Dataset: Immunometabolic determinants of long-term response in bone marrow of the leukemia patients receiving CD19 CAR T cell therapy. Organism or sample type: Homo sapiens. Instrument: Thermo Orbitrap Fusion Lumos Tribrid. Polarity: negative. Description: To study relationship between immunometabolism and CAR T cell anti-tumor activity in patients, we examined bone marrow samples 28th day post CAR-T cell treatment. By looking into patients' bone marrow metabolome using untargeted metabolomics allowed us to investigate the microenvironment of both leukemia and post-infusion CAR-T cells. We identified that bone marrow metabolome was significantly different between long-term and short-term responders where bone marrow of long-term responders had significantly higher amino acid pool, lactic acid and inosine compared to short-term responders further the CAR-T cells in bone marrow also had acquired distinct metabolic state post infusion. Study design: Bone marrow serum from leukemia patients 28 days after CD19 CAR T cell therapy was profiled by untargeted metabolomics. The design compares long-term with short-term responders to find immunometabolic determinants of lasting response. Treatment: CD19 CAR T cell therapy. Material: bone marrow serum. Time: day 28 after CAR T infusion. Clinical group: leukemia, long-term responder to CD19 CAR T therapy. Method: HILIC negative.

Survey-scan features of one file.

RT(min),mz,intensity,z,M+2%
5.77,548.233,2.6e5,-,-
5.77,349.129,2.6e5,1,-
5.77,534.251,2.2e5,-,-
5.77,134.895,2.0e5,-,-
5.77,147.066,1.5e5,-,-
5.77,254.063,1.1e5,-,-
5.77,471.061,7.2e4,-,-
5.78,217.003,5.0e5,-,-
5.78,529.206,2.2e5,-,-
5.78,499.291,1.1e5,-,-
5.79,514.285,1.2e6,1,-
5.79,328.162,9.5e5,2,-
5.79,269.151,2.8e5,1,-
5.79,172.958,2.3e5,-,-
5.79,432.151,1.7e5,-,-
5.79,196.994,1.2e5,-,-
5.80,583.257,3.0e5,1,-
5.80,398.172,1.4e5,-,-
5.80,193.123,1.3e5,-,-
5.80,193.062,1.2e5,-,-
5.80,341.170,1.1e5,2,-
5.80,535.253,9.2e4,-,-
5.80,483.149,8.2e4,-,-
5.80,154.947,7.0e4,-,-
5.81,222.135,8.2e5,1,-
5.81,185.043,5.5e5,1,-
5.81,266.161,1.3e5,-,-
5.81,330.114,8.3e4,-,-
5.82,287.612,6.0e5,2,-
5.82,501.096,5.1e5,1,-
5.82,190.054,3.4e5,-,-
5.82,310.187,2.8e5,1,-
5.82,123.020,1.1e5,-,-
5.82,655.455,7.4e4,-,-
5.82,223.064,7.0e4,-,-
5.83,511.303,3.6e5,1,-
5.83,530.310,3.4e5,1,-
5.83,166.018,2.3e5,-,-
5.83,548.233,2.2e5,1,-
5.83,188.035,2.0e5,-,-
